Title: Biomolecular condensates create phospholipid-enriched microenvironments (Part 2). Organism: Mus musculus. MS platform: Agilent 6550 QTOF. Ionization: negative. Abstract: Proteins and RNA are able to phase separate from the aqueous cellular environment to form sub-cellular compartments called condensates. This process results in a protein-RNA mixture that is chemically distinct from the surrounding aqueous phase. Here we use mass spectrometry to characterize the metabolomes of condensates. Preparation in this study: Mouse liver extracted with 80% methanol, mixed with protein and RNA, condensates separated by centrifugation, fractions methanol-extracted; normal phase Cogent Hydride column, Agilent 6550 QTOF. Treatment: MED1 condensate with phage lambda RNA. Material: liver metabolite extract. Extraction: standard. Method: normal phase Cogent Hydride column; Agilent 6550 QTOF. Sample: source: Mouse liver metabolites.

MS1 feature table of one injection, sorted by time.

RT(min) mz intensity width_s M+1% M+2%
0.74 385.004 2.3e4 11 - -
0.74 264.999 2.0e4 7 - -
0.74 72.993 1.9e4 8 - -
0.74 275.000 1.9e4 8 - -
0.74 599.018 1.9e4 6 - -
0.74 561.019 1.9e4 7 - -
0.74 411.011 1.9e4 8 - -
0.74 429.011 1.9e4 8 - -
0.74 229.145 1.9e4 7 - -
0.74 575.020 1.7e4 6 - -
0.75 412.825 4.5e4 10 - -
0.75 208.935 4.2e4 11 - -
0.75 170.991 4.0e4 19 - -
0.75 331.027 4.0e4 9 - -
0.75 396.865 3.9e4 10 - -
0.75 242.988 3.8e4 15 - -
0.75 353.342 3.8e4 11 - -
0.75 409.405 3.6e4 11 - -
0.75 408.998 3.5e4 13 - -
0.75 367.003 3.5e4 15 - -
0.75 92.996 3.5e4 16 - -
0.75 339.327 3.4e4 12 - -
0.75 391.093 3.4e4 14 - -
0.75 285.002 3.2e4 12 - -
0.75 369.006 3.2e4 12 - -
0.75 142.995 3.1e4 15 - -
0.75 490.802 3.1e4 9 - -
0.75 535.544 3.1e4 11 - -
0.75 521.529 3.1e4 11 - -
0.75 474.842 3.0e4 8 - -
0.75 479.483 2.9e4 10 - -
0.75 423.420 2.9e4 11 - -
0.75 549.560 2.8e4 11 - -
0.75 36.965 2.4e4 10 - -
0.75 320.999 2.4e4 9 - -
0.75 455.010 2.4e4 11 - -
0.75 355.005 2.4e4 9 - -
0.75 399.010 2.3e4 10 - -
0.75 185.118 2.3e4 9 - -
0.75 577.592 2.3e4 10 - -
0.75 132.954 2.3e4 9 - -
0.75 216.854 2.2e4 8 - -
0.75 201.113 2.2e4 8 - -
0.75 101.002 2.2e4 9 - -
0.75 243.160 2.0e4 6 - -
0.75 403.008 2.0e4 9 - -
0.75 323.006 2.0e4 8 - -
0.75 515.014 2.0e4 8 - -
0.75 215.129 2.0e4 7 - -
0.75 465.013 1.9e4 8 - -
0.75 513.016 1.9e4 7 - -
0.75 320.005 1.9e4 5 - -
0.75 447.014 1.8e4 8 - -
0.75 101.061 1.8e4 6 - -
0.75 354.856 1.8e4 5 - -
0.75 615.021 1.7e4 5 - -
0.75 210.932 1.6e4 6 - -
0.77 326.991 4.6e4 18 - -
0.77 311.295 4.1e4 12 - -
0.77 230.989 4.1e4 17 - -
0.77 218.078 4.0e4 12 - -
0.77 351.048 3.9e4 12 - -
0.77 259.002 3.7e4 16 - -
0.77 118.928 3.3e4 15 - -
0.77 465.467 3.1e4 10 - -
0.77 395.389 3.0e4 11 - -
0.77 325.045 2.9e4 9 - -
0.77 451.451 2.7e4 10 - -
0.77 297.244 2.6e4 9 - -
0.77 523.011 2.3e4 10 - -
0.77 363.005 2.3e4 10 - -
0.77 467.009 2.2e4 9 - -
0.77 485.009 2.2e4 10 - -
0.77 509.012 2.2e4 7 - -
0.77 555.015 2.1e4 10 - -
0.77 591.607 2.1e4 8 - -
0.77 587.017 2.0e4 8 - -
0.77 567.015 1.9e4 8 - -
0.77 533.016 1.9e4 7 - -
0.77 387.007 1.9e4 8 - -
0.77 563.018 1.9e4 8 - -
0.77 551.017 1.9e4 6 - -
0.77 631.022 1.9e4 8 - -
0.77 477.009 1.8e4 6 - -
0.77 414.876 1.8e4 5 - -
0.77 623.018 1.8e4 5 - -
0.77 407.013 1.8e4 7 - -
0.77 637.022 1.7e4 7 - -
0.77 617.020 1.7e4 5 - -
0.77 645.023 1.7e4 6 - -
0.77 591.017 1.6e4 6 - -
0.77 663.026 1.6e4 4 - -
0.77 603.020 1.6e4 6 - -
0.79 213.977 4.8e4 4 - -
0.79 180.990 4.5e4 18 - -
0.79 273.073 4.3e4 15 - -
0.79 359.000 3.9e4 17 - -
0.79 503.008 3.5e4 11 52 73
0.79 257.925 3.3e4 10 - -
0.79 276.932 3.1e4 11 - -
